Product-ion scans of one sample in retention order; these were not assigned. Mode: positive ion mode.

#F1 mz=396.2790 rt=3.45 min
[110.076,40]
[116.074,48]
[122.095,49]
[132.087,38]
[190.128,57]
[192.140,36]
[265.176,64]
[293.172,53]
[321.197,53]
[322.201,59]
[336.228,100]
[337.232,54]
[364.221,59]
[379.242,45]

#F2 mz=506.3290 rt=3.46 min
[119.094,4]
[136.063,4]
[137.072,53]
[145.107,6]
[263.109,3]
[290.117,10]
[308.127,15]
[309.144,3]
[364.254,6]
[365.229,4]
[392.242,6]
[417.248,3]
[488.317,3]
[506.332,100]

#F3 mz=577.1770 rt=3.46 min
[228.092,100]
[229.096,8]
[350.087,75]
[351.091,11]
[352.083,11]
[374.083,17]
[376.068,7]
[376.104,10]
[392.096,10]
[443.115,27]
[445.100,7]
[457.132,8]
[513.162,8]
[559.160,14]

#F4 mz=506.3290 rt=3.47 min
[120.090,5]
[124.101,3]
[137.073,70]
[138.080,4]
[149.094,3]
[157.105,3]
[174.017,4]
[186.130,3]
[290.114,4]
[308.127,19]
[364.253,11]
[392.242,14]
[408.797,3]
[506.330,100]

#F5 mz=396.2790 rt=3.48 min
[70.067,44]
[110.072,100]
[124.074,34]
[142.053,44]
[192.140,100]
[249.144,50]
[263.158,36]
[265.172,49]
[278.138,54]
[293.172,39]
[321.206,67]
[336.228,66]
[379.242,66]
[390.088,64]

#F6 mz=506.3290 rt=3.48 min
[93.070,6]
[133.103,6]
[137.072,74]
[143.089,5]
[178.126,5]
[186.108,6]
[221.140,5]
[223.119,6]
[270.820,5]
[290.135,5]
[308.129,15]
[364.256,6]
[392.252,6]
[506.335,100]

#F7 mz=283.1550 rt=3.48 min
[68.985,34]
[84.088,22]
[91.059,99]
[97.066,24]
[105.074,27]
[115.058,36]
[134.099,22]
[152.066,22]
[169.107,27]
[172.119,31]
[180.922,85]
[181.080,24]
[198.938,100]
[200.113,42]

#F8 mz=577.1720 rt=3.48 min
[91.058,23]
[129.069,17]
[134.095,22]
[186.105,16]
[210.080,16]
[228.091,100]
[350.090,75]
[374.087,20]
[376.096,27]
[443.111,34]
[513.153,22]
[523.139,17]
[559.162,19]
[577.179,57]

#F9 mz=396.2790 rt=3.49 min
[110.076,88]
[110.103,63]
[190.127,48]
[192.145,77]
[263.162,54]
[265.172,51]
[279.188,83]
[293.171,84]
[309.214,54]
[321.200,50]
[322.212,51]
[336.228,100]
[379.253,62]
[390.082,60]

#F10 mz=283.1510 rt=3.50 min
[91.058,100]
[141.075,24]
[143.083,16]
[167.077,19]
[168.051,22]
[168.097,18]
[172.088,23]
[180.918,16]
[181.084,18]
[198.093,40]
[198.936,28]
[222.957,18]
[226.114,17]
[281.105,21]

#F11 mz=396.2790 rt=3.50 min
[70.068,50]
[105.073,42]
[110.075,100]
[110.101,42]
[142.052,47]
[263.157,83]
[264.162,67]
[265.173,65]
[279.193,34]
[307.184,40]
[309.209,44]
[321.206,59]
[336.232,38]
[390.085,52]

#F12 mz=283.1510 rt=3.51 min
[85.064,15]
[91.057,100]
[93.070,15]
[94.069,14]
[105.076,21]
[121.088,15]
[158.098,18]
[170.101,17]
[180.919,24]
[197.112,14]
[198.099,17]
[198.934,62]
[206.124,18]
[242.158,19]

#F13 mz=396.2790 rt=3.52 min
[93.046,44]
[110.074,95]
[146.101,42]
[190.122,49]
[263.160,69]
[265.179,62]
[279.194,37]
[321.204,55]
[322.208,45]
[336.225,48]
[337.236,77]
[355.247,38]
[379.247,100]
[390.073,61]

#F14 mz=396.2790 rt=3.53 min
[70.069,38]
[110.074,100]
[146.100,39]
[190.129,76]
[192.142,48]
[249.146,33]
[265.173,36]
[279.194,46]
[321.201,38]
[322.209,34]
[336.223,52]
[337.235,50]
[379.248,34]
[390.088,32]

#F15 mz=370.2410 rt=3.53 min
[74.062,53]
[81.076,21]
[84.049,20]
[91.060,24]
[95.090,36]
[102.059,100]
[115.058,24]
[120.069,83]
[130.079,21]
[134.102,32]
[146.100,26]
[148.116,24]
[156.145,22]
[287.862,53]

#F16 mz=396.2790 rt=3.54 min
[110.074,46]
[110.096,41]
[142.053,36]
[190.132,38]
[192.142,100]
[265.175,43]
[267.102,52]
[293.170,53]
[294.181,35]
[322.214,38]
[336.229,50]
[337.233,36]
[379.245,53]
[390.083,52]

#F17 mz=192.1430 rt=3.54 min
[77.040,14]
[91.057,14]
[106.069,39]
[107.073,19]
[108.083,10]
[117.065,10]
[119.077,17]
[120.083,59]
[121.091,20]
[122.098,27]
[131.081,10]
[134.101,100]
[148.117,23]
[152.066,10]

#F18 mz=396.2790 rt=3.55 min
[110.101,55]
[141.983,49]
[190.127,94]
[192.141,100]
[263.159,46]
[266.179,87]
[267.104,85]
[279.193,85]
[309.199,54]
[321.202,69]
[322.207,48]
[336.229,47]
[337.237,53]
[355.245,63]

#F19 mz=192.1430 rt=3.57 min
[77.043,13]
[94.069,14]
[106.070,29]
[107.078,23]
[117.061,13]
[117.076,9]
[118.068,13]
[119.078,14]
[120.085,76]
[121.090,29]
[122.098,20]
[134.101,100]
[135.101,11]
[148.116,14]

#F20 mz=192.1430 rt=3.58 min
[91.058,14]
[106.070,36]
[107.076,25]
[117.063,6]
[118.067,8]
[119.078,15]
[120.086,54]
[121.090,26]
[122.099,22]
[132.086,6]
[134.101,100]
[135.108,9]
[149.122,8]
[165.072,7]

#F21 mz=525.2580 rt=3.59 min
[86.098,5]
[91.057,6]
[105.072,8]
[107.085,4]
[126.046,5]
[129.073,7]
[133.101,11]
[183.083,4]
[217.123,8]
[241.090,6]
[348.076,13]
[407.229,100]
[408.236,15]
[481.218,4]

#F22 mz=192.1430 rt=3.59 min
[77.043,13]
[91.058,18]
[105.074,18]
[106.069,44]
[107.077,31]
[108.087,14]
[119.077,10]
[120.084,73]
[121.091,24]
[122.099,21]
[132.085,20]
[134.100,100]
[135.105,12]
[148.117,17]

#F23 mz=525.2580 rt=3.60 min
[86.091,8]
[105.073,9]
[115.877,8]
[117.076,11]
[133.103,8]
[138.123,10]
[156.143,10]
[217.127,18]
[246.119,17]
[348.080,23]
[407.228,100]
[408.232,35]
[409.225,10]
[423.222,8]

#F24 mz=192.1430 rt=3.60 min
[79.058,10]
[91.059,28]
[106.070,72]
[107.053,12]
[118.066,20]
[119.074,12]
[120.084,73]
[121.090,28]
[122.099,14]
[132.083,11]
[134.101,100]
[135.106,15]
[149.119,16]
[158.101,12]

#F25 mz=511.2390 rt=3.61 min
[91.058,5]
[105.072,10]
[115.058,4]
[128.067,4]
[129.075,7]
[133.104,3]
[141.074,4]
[155.090,6]
[157.105,4]
[217.127,8]
[241.089,6]
[407.229,100]
[408.233,24]

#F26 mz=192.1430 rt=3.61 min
[91.057,17]
[92.052,15]
[106.070,57]
[107.051,23]
[107.076,42]
[119.080,11]
[120.086,79]
[121.092,21]
[122.100,25]
[134.099,100]
[135.105,19]
[148.117,14]
[152.063,22]
[164.064,12]

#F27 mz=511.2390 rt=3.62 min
[91.058,4]
[105.072,8]
[115.059,5]
[117.074,7]
[129.071,3]
[132.095,4]
[133.102,4]
[155.090,7]
[179.095,4]
[202.091,3]
[217.125,10]
[241.083,9]
[407.228,100]
[408.228,16]

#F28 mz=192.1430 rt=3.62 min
[91.059,19]
[106.069,33]
[107.051,11]
[107.078,11]
[115.059,11]
[118.068,23]
[118.130,12]
[119.076,20]
[120.085,100]
[121.090,23]
[122.100,33]
[132.086,9]
[134.101,73]
[165.077,12]

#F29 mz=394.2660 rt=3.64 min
[109.083,19]
[121.089,22]
[142.050,40]
[152.039,24]
[192.104,43]
[192.142,100]
[239.151,20]
[263.161,21]
[266.181,21]
[293.216,31]
[324.179,27]
[337.241,26]
[355.242,24]
[378.198,21]

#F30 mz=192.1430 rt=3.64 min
[77.043,12]
[79.058,15]
[91.057,20]
[106.070,29]
[107.078,24]
[115.059,15]
[118.073,14]
[120.084,100]
[121.092,28]
[122.100,49]
[134.101,86]
[135.105,14]
[148.118,13]
[166.076,19]

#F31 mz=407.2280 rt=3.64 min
[108.084,50]
[121.092,79]
[129.074,77]
[130.066,42]
[142.055,66]
[143.976,47]
[147.108,60]
[186.092,55]
[192.099,50]
[193.133,55]
[294.969,47]
[305.177,47]
[322.100,100]
[364.106,50]

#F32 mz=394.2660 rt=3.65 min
[121.093,32]
[134.098,39]
[142.053,24]
[147.102,20]
[174.132,42]
[184.120,18]
[188.109,18]
[192.143,100]
[251.157,28]
[265.139,24]
[293.210,28]
[332.244,24]
[332.259,17]
[376.259,59]

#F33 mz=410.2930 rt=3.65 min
[67.076,24]
[93.075,27]
[119.089,35]
[124.043,18]
[142.051,100]
[143.076,19]
[152.106,26]
[159.115,21]
[168.108,18]
[175.125,34]
[192.157,19]
[289.854,24]
[304.229,19]
[338.862,37]

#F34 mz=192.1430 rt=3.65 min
[77.040,17]
[106.068,58]
[107.078,42]
[108.081,14]
[118.072,12]
[120.083,88]
[122.102,48]
[134.100,100]
[135.051,17]
[148.118,12]
[149.127,16]
[158.102,13]
[178.082,12]
[189.073,16]

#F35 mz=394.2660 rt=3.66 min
[120.084,17]
[121.093,20]
[122.098,18]
[149.124,25]
[161.126,21]
[192.143,100]
[201.148,19]
[247.942,20]
[279.056,27]
[293.215,57]
[332.236,48]
[332.270,44]
[336.226,17]
[339.202,18]

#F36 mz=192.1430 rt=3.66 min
[78.988,15]
[91.059,16]
[94.068,14]
[106.067,18]
[117.067,14]
[120.084,29]
[121.092,33]
[122.101,41]
[134.101,100]
[135.105,27]
[148.118,25]
[149.124,16]
[152.066,19]
[189.074,22]

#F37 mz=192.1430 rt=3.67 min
[91.060,21]
[106.068,81]
[107.051,42]
[107.077,17]
[108.083,18]
[118.070,22]
[119.079,18]
[120.086,77]
[121.092,61]
[122.102,17]
[134.102,100]
[151.063,27]
[165.075,33]
[190.081,20]

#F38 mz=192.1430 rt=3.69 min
[91.059,32]
[105.074,17]
[106.069,29]
[107.054,19]
[107.080,14]
[120.084,48]
[121.091,22]
[122.101,50]
[134.101,100]
[135.105,14]
[151.057,14]
[158.098,15]
[165.072,20]
[178.070,17]

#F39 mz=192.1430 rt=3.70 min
[79.056,19]
[105.073,21]
[106.073,41]
[107.078,28]
[117.071,17]
[118.070,17]
[119.076,17]
[120.085,100]
[121.092,31]
[122.098,51]
[134.101,89]
[135.106,20]
[165.073,15]
[178.081,26]

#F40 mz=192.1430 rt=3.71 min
[77.043,15]
[91.056,16]
[95.084,13]
[105.073,13]
[106.067,75]
[107.077,27]
[108.083,18]
[118.070,17]
[120.084,67]
[121.095,25]
[122.100,100]
[134.101,84]
[148.115,14]
[162.095,16]

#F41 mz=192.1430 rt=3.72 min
[77.042,22]
[79.058,18]
[91.060,21]
[92.056,19]
[105.069,20]
[106.069,58]
[107.077,54]
[108.084,23]
[120.085,72]
[121.092,27]
[122.100,100]
[132.086,17]
[134.102,86]
[148.118,37]

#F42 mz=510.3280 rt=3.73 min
[71.089,6]
[81.073,13]
[83.089,8]
[85.105,10]
[95.089,30]
[97.105,10]
[109.105,12]
[111.121,3]
[114.095,53]
[123.120,8]
[137.136,6]
[243.239,7]
[299.266,100]
[300.267,14]

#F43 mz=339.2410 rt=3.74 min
[91.058,37]
[93.072,48]
[95.089,32]
[105.074,41]
[119.090,34]
[121.105,64]
[133.105,39]
[140.113,54]
[147.120,80]
[170.095,78]
[171.108,100]
[172.117,53]
[183.121,33]
[222.852,62]

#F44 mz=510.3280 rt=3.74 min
[71.088,6]
[81.072,15]
[83.090,8]
[85.104,8]
[95.089,22]
[96.089,4]
[97.106,8]
[109.105,10]
[114.095,42]
[123.120,13]
[243.238,8]
[299.266,100]
[300.268,18]

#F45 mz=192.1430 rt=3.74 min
[77.043,9]
[79.058,15]
[94.069,14]
[105.076,9]
[106.069,51]
[107.063,10]
[107.077,25]
[108.084,16]
[118.069,9]
[120.085,45]
[121.092,24]
[122.101,100]
[132.085,15]
[134.101,56]

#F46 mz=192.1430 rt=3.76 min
[77.042,10]
[79.056,14]
[91.058,17]
[96.081,8]
[106.069,37]
[107.076,28]
[108.086,9]
[119.076,8]
[120.085,33]
[121.094,14]
[122.101,100]
[132.088,8]
[134.099,59]
[148.119,8]

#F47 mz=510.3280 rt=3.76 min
[71.087,4]
[81.073,15]
[83.089,8]
[85.105,8]
[95.090,30]
[97.104,10]
[109.105,13]
[111.121,6]
[114.095,46]
[123.121,6]
[137.138,5]
[243.238,11]
[299.265,100]
[300.272,10]

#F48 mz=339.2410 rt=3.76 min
[91.062,44]
[105.075,83]
[119.086,78]
[121.104,58]
[128.064,31]
[131.090,43]
[133.105,77]
[140.021,56]
[142.078,38]
[168.055,72]
[170.932,38]
[171.103,35]
[172.120,100]
[210.885,31]

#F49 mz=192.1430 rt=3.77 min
[77.043,12]
[79.059,10]
[80.053,10]
[94.069,12]
[96.085,10]
[106.071,37]
[107.076,25]
[108.085,15]
[120.085,24]
[121.092,19]
[122.100,100]
[123.105,11]
[134.101,28]
[148.115,7]

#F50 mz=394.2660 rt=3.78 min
[120.087,52]
[142.054,100]
[148.116,34]
[149.127,17]
[162.132,23]
[190.128,40]
[192.143,64]
[193.105,29]
[265.162,19]
[293.215,39]
[309.163,44]
[332.267,40]
[333.266,20]
[394.269,20]

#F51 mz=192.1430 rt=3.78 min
[77.041,14]
[79.058,12]
[91.057,7]
[94.068,11]
[96.083,12]
[106.070,47]
[107.076,26]
[108.083,15]
[120.086,24]
[121.093,11]
[122.100,100]
[123.104,13]
[134.101,39]
[149.122,9]

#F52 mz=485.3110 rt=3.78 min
[91.058,43]
[142.088,36]
[158.095,28]
[165.076,33]
[181.939,29]
[218.099,58]
[243.098,51]
[250.129,31]
[291.904,52]
[334.125,29]
[356.227,36]
[358.008,48]
[372.230,51]
[445.275,100]

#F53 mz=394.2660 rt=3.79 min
[77.042,20]
[142.053,100]
[146.097,19]
[178.128,25]
[186.093,23]
[192.143,44]
[223.131,22]
[239.107,19]
[293.207,41]
[306.170,20]
[332.269,47]
[333.272,27]
[351.117,23]
[394.260,32]

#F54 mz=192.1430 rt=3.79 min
[77.041,6]
[79.058,7]
[80.052,5]
[91.056,7]
[94.070,10]
[106.069,34]
[107.076,29]
[108.083,12]
[120.084,15]
[121.093,7]
[122.100,100]
[123.102,12]
[134.100,23]
[148.118,8]

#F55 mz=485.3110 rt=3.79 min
[133.073,56]
[134.103,47]
[152.113,46]
[159.115,64]
[161.122,41]
[192.147,69]
[213.112,74]
[218.112,52]
[233.036,42]
[263.953,100]
[284.322,43]
[333.378,53]
[413.196,94]
[445.298,66]

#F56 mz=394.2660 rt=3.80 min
[132.089,13]
[142.052,55]
[155.082,13]
[160.119,32]
[174.131,22]
[192.144,19]
[266.978,16]
[293.217,18]
[294.221,13]
[307.187,14]
[332.263,100]
[335.684,13]
[376.257,28]
[394.260,27]

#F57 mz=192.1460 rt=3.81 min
[77.043,7]
[79.057,7]
[91.058,5]
[106.070,18]
[107.077,25]
[108.084,9]
[120.084,10]
[121.093,6]
[122.100,100]
[123.105,11]
[132.085,5]
[134.100,19]
[148.117,8]
[162.096,6]

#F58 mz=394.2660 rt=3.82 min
[131.084,19]
[142.054,35]
[155.078,24]
[215.125,34]
[277.176,22]
[293.218,75]
[308.192,33]
[309.155,19]
[324.194,19]
[332.263,100]
[333.270,29]
[359.892,19]
[376.253,37]
[394.270,33]

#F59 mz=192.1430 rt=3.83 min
[77.042,7]
[79.059,9]
[91.058,5]
[94.069,12]
[96.083,5]
[106.069,28]
[107.077,26]
[108.085,13]
[120.083,7]
[121.094,4]
[122.101,100]
[123.103,12]
[134.100,18]
[148.114,5]

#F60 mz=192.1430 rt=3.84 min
[77.042,7]
[79.058,7]
[91.057,7]
[94.071,17]
[96.084,10]
[106.069,32]
[107.076,30]
[108.084,11]
[120.085,15]
[121.094,7]
[122.101,100]
[123.107,10]
[134.102,23]
[148.117,6]

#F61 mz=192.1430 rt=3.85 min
[79.059,8]
[91.053,8]
[94.068,11]
[96.087,11]
[105.073,7]
[106.070,48]
[107.078,40]
[108.083,23]
[120.086,25]
[121.092,18]
[122.101,100]
[123.105,16]
[134.100,29]
[148.117,13]

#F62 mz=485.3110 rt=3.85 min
[91.048,88]
[91.058,60]
[95.095,53]
[223.118,55]
[261.117,92]
[263.025,54]
[293.993,51]
[329.242,55]
[338.284,100]
[343.234,58]
[347.120,99]
[347.141,92]
[368.089,72]
[390.084,49]

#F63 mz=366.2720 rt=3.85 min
[79.057,33]
[91.056,100]
[93.073,32]
[105.074,19]
[127.058,16]
[128.068,37]
[129.070,45]
[143.089,19]
[150.099,15]
[156.146,35]
[195.011,21]
[223.159,16]
[287.857,26]
[289.851,41]

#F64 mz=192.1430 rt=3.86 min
[79.059,18]
[80.052,14]
[91.061,21]
[93.064,14]
[94.068,25]
[96.077,20]
[106.068,43]
[107.076,36]
[108.084,36]
[120.084,39]
[122.100,100]
[123.104,16]
[134.100,58]
[148.115,23]

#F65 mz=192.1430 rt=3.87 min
[77.044,16]
[91.060,16]
[106.071,68]
[107.054,31]
[107.077,22]
[108.081,24]
[120.082,46]
[121.095,27]
[122.101,78]
[123.104,22]
[134.100,100]
[148.119,25]
[151.060,15]
[152.063,20]

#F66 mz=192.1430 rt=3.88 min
[78.987,21]
[81.067,10]
[93.061,10]
[106.069,21]
[107.051,20]
[107.084,17]
[119.076,15]
[120.085,50]
[121.088,30]
[122.101,76]
[123.098,10]
[134.100,100]
[148.118,32]
[160.099,11]

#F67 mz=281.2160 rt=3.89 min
[79.052,26]
[91.057,100]
[115.063,16]
[123.083,12]
[129.040,18]
[139.043,17]
[146.074,16]
[170.092,16]
[172.120,16]
[183.126,15]
[196.109,15]
[198.934,23]
[209.123,13]
[281.218,19]

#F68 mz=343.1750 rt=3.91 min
[97.104,7]
[112.023,8]
[126.005,41]
[127.011,14]
[128.018,11]
[137.113,6]
[140.021,100]
[141.026,15]
[154.036,33]
[168.052,56]
[182.068,34]
[224.117,81]
[225.123,10]
[279.158,12]

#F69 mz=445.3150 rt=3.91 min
[105.074,71]
[107.087,67]
[119.090,100]
[131.089,35]
[133.106,53]
[141.076,37]
[143.091,54]
[145.105,88]
[157.106,57]
[159.122,35]
[183.121,45]
[185.141,35]
[195.122,54]
[209.138,34]

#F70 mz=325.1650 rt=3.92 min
[120.084,7]
[134.102,6]
[149.124,5]
[172.116,15]
[173.125,9]
[192.141,11]
[207.885,8]
[209.879,100]
[210.880,5]
[227.891,35]
[245.900,9]
[278.171,4]
[292.190,5]
[293.198,5]

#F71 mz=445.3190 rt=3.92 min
[91.058,49]
[93.074,39]
[95.087,45]
[105.074,100]
[119.089,47]
[133.106,47]
[145.104,60]
[147.121,43]
[155.090,41]
[157.105,38]
[159.119,38]
[169.105,47]
[185.137,46]
[195.123,39]

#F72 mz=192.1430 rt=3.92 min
[77.042,19]
[78.988,21]
[105.075,21]
[106.069,61]
[107.053,26]
[119.076,18]
[120.084,69]
[121.088,81]
[122.102,45]
[134.102,100]
[135.107,35]
[152.060,24]
[165.072,24]
[189.069,21]

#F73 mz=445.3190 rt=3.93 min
[91.058,83]
[93.073,80]
[95.089,43]
[105.074,100]
[107.091,44]
[117.075,42]
[119.090,56]
[129.074,43]
[131.090,61]
[143.091,60]
[145.104,91]
[157.108,53]
[169.104,60]
[181.107,46]

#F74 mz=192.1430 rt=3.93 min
[81.073,11]
[91.061,31]
[105.080,14]
[106.070,31]
[107.076,30]
[108.053,10]
[120.086,84]
[120.109,12]
[121.091,29]
[130.060,18]
[134.100,100]
[151.062,45]
[158.099,16]
[178.082,19]

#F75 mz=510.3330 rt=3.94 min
[114.095,74]
[123.121,3]
[132.106,5]
[162.102,4]
[192.137,5]
[299.265,100]
[300.268,14]
[363.760,4]

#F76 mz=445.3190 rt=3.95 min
[91.058,56]
[93.073,80]
[95.087,100]
[105.072,62]
[119.089,49]
[131.090,56]
[133.104,48]
[143.089,96]
[145.107,96]
[155.090,54]
[157.107,58]
[183.121,48]
[185.137,51]
[209.139,51]

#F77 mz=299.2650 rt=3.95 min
[68.051,40]
[79.058,60]
[81.074,45]
[91.056,41]
[95.089,48]
[107.053,41]
[114.093,35]
[116.116,72]
[169.104,40]
[172.096,35]
[184.117,49]
[186.096,51]
[198.097,100]
[223.968,32]

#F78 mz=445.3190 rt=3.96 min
[79.059,43]
[91.059,45]
[93.074,76]
[105.074,81]
[107.089,52]
[119.088,51]
[129.073,44]
[131.090,69]
[133.106,55]
[145.104,100]
[155.091,43]
[157.107,53]
[159.120,46]
[195.120,42]

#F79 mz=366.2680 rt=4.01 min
[74.064,59]
[79.059,71]
[81.070,91]
[91.057,63]
[117.068,81]
[128.065,64]
[141.074,99]
[150.098,57]
[153.073,50]
[154.082,82]
[155.092,100]
[156.145,86]
[165.073,67]
[193.144,73]

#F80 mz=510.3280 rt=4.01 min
[114.096,100]
[132.105,5]
[299.263,95]
[300.267,14]
[375.127,6]

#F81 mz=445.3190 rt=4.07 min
[91.058,47]
[93.075,61]
[105.075,44]
[119.089,83]
[131.090,68]
[133.105,42]
[143.089,74]
[145.104,100]
[159.120,40]
[171.120,51]
[179.088,35]
[185.139,34]
[197.139,37]
[209.137,38]

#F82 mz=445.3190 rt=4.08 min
[91.057,69]
[93.072,61]
[95.092,51]
[105.075,87]
[119.090,81]
[131.090,85]
[133.105,61]
[143.088,78]
[145.105,100]
[147.118,62]
[155.091,57]
[169.106,48]
[171.122,70]
[185.138,49]

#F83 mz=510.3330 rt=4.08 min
[114.096,87]
[142.053,4]
[151.156,3]
[156.094,4]
[299.264,100]
[300.266,13]
[301.270,5]
[338.310,4]
[373.202,4]
[378.273,5]
[396.284,7]
[397.268,3]

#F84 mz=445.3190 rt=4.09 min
[91.057,73]
[105.074,100]
[107.089,95]
[129.074,45]
[131.088,49]
[142.084,40]
[143.089,98]
[145.104,91]
[157.106,60]
[159.124,48]
[169.107,44]
[171.122,62]
[187.150,41]
[221.136,45]

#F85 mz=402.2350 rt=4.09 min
[91.060,11]
[105.073,11]
[118.071,12]
[119.077,54]
[120.086,10]
[121.081,8]
[121.107,8]
[123.087,19]
[131.092,10]
[172.117,19]
[190.128,100]
[191.132,13]
[236.143,9]
[282.287,10]

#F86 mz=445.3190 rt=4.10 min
[91.057,81]
[93.072,94]
[95.089,84]
[105.073,84]
[117.073,62]
[119.089,75]
[131.089,76]
[133.104,75]
[143.090,52]
[145.104,100]
[155.089,58]
[171.123,55]
[173.135,57]
[209.137,61]

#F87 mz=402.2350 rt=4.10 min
[91.057,11]
[103.058,21]
[105.074,14]
[118.073,10]
[119.077,57]
[120.082,14]
[123.084,18]
[131.087,17]
[162.129,9]
[172.116,21]
[190.127,100]
[191.133,17]
[236.137,9]
[282.289,10]

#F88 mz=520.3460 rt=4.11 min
[120.086,2]
[137.072,23]
[138.077,1]
[157.104,2]
[179.090,2]
[248.105,3]
[290.118,5]
[291.120,2]
[305.173,2]
[308.125,12]
[405.210,2]
[406.255,3]
[478.285,2]
[520.344,100]

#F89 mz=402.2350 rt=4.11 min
[91.058,6]
[103.059,10]
[108.057,7]
[118.067,9]
[119.076,50]
[120.084,12]
[123.083,17]
[131.089,6]
[149.101,7]
[172.117,24]
[173.122,9]
[190.128,100]
[191.133,8]
[282.287,14]

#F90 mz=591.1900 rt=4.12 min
[210.084,16]
[228.092,100]
[364.104,70]
[365.108,14]
[366.099,10]
[388.108,15]
[389.110,12]
[390.107,16]
[406.119,14]
[457.128,35]
[459.130,11]
[537.155,12]
[573.178,10]
[591.188,62]

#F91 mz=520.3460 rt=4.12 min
[78.042,2]
[137.073,28]
[138.077,2]
[145.106,2]
[147.050,5]
[175.111,2]
[248.110,3]
[290.120,8]
[308.127,12]
[378.272,6]
[406.269,3]
[407.270,2]
[501.257,2]
[520.346,100]
